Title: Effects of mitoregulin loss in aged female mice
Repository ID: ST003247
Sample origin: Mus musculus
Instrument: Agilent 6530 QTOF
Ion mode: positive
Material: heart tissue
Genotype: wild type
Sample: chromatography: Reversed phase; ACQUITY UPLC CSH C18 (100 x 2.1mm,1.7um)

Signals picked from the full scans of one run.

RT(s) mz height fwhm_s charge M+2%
427 1507.096 2.1e4 5 1 42
427 760.920 1.9e4 6 - -
427 1625.157 6.2e3 10 - -
427 771.525 3.7e3 8 - -
428 589.924 1.9e3 6 2 -
428 661.362 1.8e3 7 1 -
429 845.672 2.5e3 6 - -
429 770.063 2.0e3 4 - -
429 1575.607 1.9e3 11 1 -
429 1570.114 9.3e3 6 - -
429 1538.112 2.8e3 6 - -
429 1563.097 2.1e3 13 - -
430 884.617 1.9e3 11 - -
431 1610.144 2.1e4 6 1 57
431 708.512 5.7e3 6 1 57
431 624.417 5.2e3 5 1 -
431 1594.152 5.2e3 14 1 -
431 607.391 3.5e3 6 - -
431 701.574 2.9e3 7 - -
431 724.528 1.2e4 7 1 11
431 694.497 4.8e3 6 1 -
431 826.586 2.6e3 13 - -
431 608.397 2.4e3 5 - -
431 825.588 2.4e3 5 - -
432 1604.158 1.8e4 6 1 93
432 838.568 1.6e4 9 1 -
432 1530.072 8.2e3 6 - -
432 1498.082 6.9e3 6 1 50
432 1636.159 5.4e3 6 1 69
432 1626.157 5.3e3 15 1 95
432 1640.159 4.8e3 6 1 -
433 1569.159 1.8e4 6 1 -
433 842.572 1.6e4 8 1 20
433 1602.158 1.0e4 10 - -
433 690.540 5.9e3 6 - -
433 1546.107 3.8e3 6 - -
433 1562.093 3.3e3 11 - -
433 1000.700 2.5e3 6 1 -
433 1634.145 2.2e3 9 1 -
433 827.601 2.0e3 9 - -
433 885.688 1.7e3 6 - -
434 1608.155 9.2e3 8 1 -
434 1560.110 5.8e3 6 - -
434 1526.105 5.1e3 6 - -
434 1480.048 2.8e3 5 1 58
434 680.514 1.6e3 9 - -
434 1613.156 8.7e3 8 - -
434 1504.109 2.0e3 4 1 -
434 854.562 2.0e3 4 - -
434 1536.113 1.7e3 8 - -
435 1553.130 3.3e3 16 - -
435 1506.073 3.0e3 4 - -
435 547.395 1.8e3 12 - -
436 1584.156 1.6e4 6 1 51
436 828.549 6.6e3 14 1 -
436 603.534 4.8e3 11 - -
436 567.911 1.6e4 6 2 -
436 659.493 9.9e3 4 2 -
436 1134.811 5.5e3 6 1 32
436 610.402 2.7e3 6 2 -
437 450.430 1.1e4 5 1 -
437 995.602 6.9e3 6 1 53
437 509.503 3.0e3 6 1 -
437 439.997 2.7e3 5 3 -
437 1317.972 2.1e3 6 1 41
438 1545.180 1.3e4 6 1 42
438 840.582 6.2e3 10 1 -
438 856.579 4.0e3 11 1 -
438 1511.162 3.5e3 5 1 -
438 604.537 2.4e3 11 - -
438 853.635 2.3e3 7 - -
438 788.542 1.8e4 4 1 -
438 906.605 9.7e3 6 1 19
438 1571.182 4.2e3 4 - -
438 889.578 2.3e3 6 1 -
438 736.535 1.7e3 9 - -
439 1519.152 1.3e4 4 1 46
439 1561.177 1.2e4 4 1 55
439 1537.175 9.5e3 6 - -
439 1564.137 3.9e3 6 - -
439 1529.129 2.1e3 4 - -
439 1482.061 2.1e3 6 1 49
440 692.559 1.5e4 7 1 10
440 1469.113 2.3e3 5 1 38
440 738.515 2.0e3 7 - -
441 1488.046 1.9e3 6 1 -
441 1513.061 2.6e3 6 - -
442 1464.041 1.3e4 5 1 47
442 750.876 8.4e3 4 - -
442 1518.045 7.5e3 5 - -
442 1021.621 3.1e3 6 1 59
442 607.512 1.9e3 12 1 -
442 837.078 1.8e3 5 1 -
443 750.752 2.3e4 5 - -
443 849.646 1.4e4 7 1 20
443 730.548 3.8e3 6 1 -
443 1494.083 2.9e3 6 1 -
443 802.578 2.7e3 14 - -
443 1512.059 2.7e3 5 - -
443 619.441 2.0e3 9 3 -
443 928.655 1.8e3 6 2 -
444 605.316 1.9e4 6 1 8
445 1544.099 1.3e4 6 1 53
445 865.650 1.1e4 6 1 22
445 433.330 4.0e3 6 2 -
445 1563.125 2.7e3 3 - -
446 1490.058 8.0e3 6 1 45
446 517.886 6.2e3 12 2 -
446 1034.761 5.8e3 11 1 28
446 800.549 4.1e3 6 - -
446 1564.103 3.3e3 8 - -
446 1521.094 3.3e3 6 - -
446 1588.145 2.8e3 6 - -
446 475.380 2.0e3 9 - -
446 718.573 1.9e4 9 1 -
447 396.420 1.1e4 6 1 -
447 1570.107 1.1e4 7 1 57
447 1209.783 4.9e3 6 1 31
447 1403.971 1.9e3 6 1 46
447 468.665 1.9e3 6 3 -
448 861.641 1.2e4 7 1 19
448 702.494 6.6e3 6 2 -
448 703.568 5.4e3 6 - -
448 1580.110 5.2e3 8 - -
448 844.614 3.7e3 6 1 -
448 483.524 3.3e3 6 1 -
448 497.539 2.5e3 6 1 -
448 415.212 2.2e3 24 - -
448 1587.125 1.8e3 4 - -
448 875.664 9.1e3 7 1 21
448 1517.091 8.1e3 14 1 -
448 647.458 3.9e3 6 1 -
448 656.525 2.8e3 6 1 -
448 1596.128 2.5e3 8 1 -
448 432.244 2.0e3 23 - -
449 391.284 3.0e3 18 1 -
449 1579.112 2.9e3 7 - -
449 194.117 2.7e3 23 - -
449 256.175 2.6e3 24 - -
449 606.509 2.6e3 5 - -
449 1562.099 2.4e3 4 - -
449 242.283 1.9e3 31 - -
450 1581.111 4.3e3 9 - -
450 316.320 3.2e3 23 - -
450 1192.801 3.2e3 6 1 -
450 338.341 2.2e3 33 - -
450 502.320 2.1e3 9 - -
450 763.555 1.7e3 13 - -
451 522.597 5.6e3 6 1 -
451 801.084 4.6e3 5 1 -
451 186.058 3.5e3 9 - -
451 151.096 3.4e3 11 - -
451 534.393 3.1e3 4 3 -
451 1590.128 2.1e3 3 - -
451 118.086 1.1e4 9 - -
451 195.122 1.0e4 25 1 -
451 239.148 8.6e3 26 1 -
451 134.117 6.8e3 9 1 -
451 288.289 6.7e3 23 - -
451 224.127 6.1e3 23 - -
451 828.557 4.7e3 6 1 -
451 300.201 4.2e3 26 - -
451 283.175 3.5e3 25 1 -
451 1264.894 3.2e3 4 1 -
451 344.227 3.2e3 26 - -
451 789.541 3.0e3 3 - -
451 222.112 2.7e3 9 - -
451 1278.906 2.0e3 3 - -
451 842.582 1.9e3 5 - -
452 658.531 5.4e3 3 - -
452 826.575 4.3e3 3 - -
452 736.569 3.1e3 3 - -
452 673.550 2.5e3 4 - -
453 571.429 5.1e3 4 - -
453 1628.192 1.4e4 5 1 -
453 711.567 1.1e4 5 1 -
453 1606.172 8.5e3 4 - -
453 872.557 8.4e3 4 1 -
453 1576.155 8.2e3 4 1 -
453 954.606 6.8e3 5 1 -
453 1638.174 5.8e3 4 1 -
453 935.721 5.2e3 12 - -
453 1619.173 3.5e3 3 - -
453 1624.146 3.0e3 4 - -
453 921.708 2.7e3 2 - -
454 1600.134 1.3e4 4 1 -
454 1690.174 1.1e4 10 1 65
454 800.564 8.9e3 5 - -
454 845.596 8.2e3 11 2 -
455 1645.191 7.8e3 9 - -
455 1679.185 4.6e3 8 2 -
455 1262.388 4.0e3 9 2 -
456 838.066 1.5e4 6 - -
456 842.596 6.5e3 5 - -
456 149.031 5.4e3 4 - -
456 149.143 5.0e3 4 - -
456 149.257 4.1e3 4 - -
457 837.267 2.4e4 8 - -
459 1694.204 4.5e3 6 1 80
461 754.546 1.7e4 6 1 -
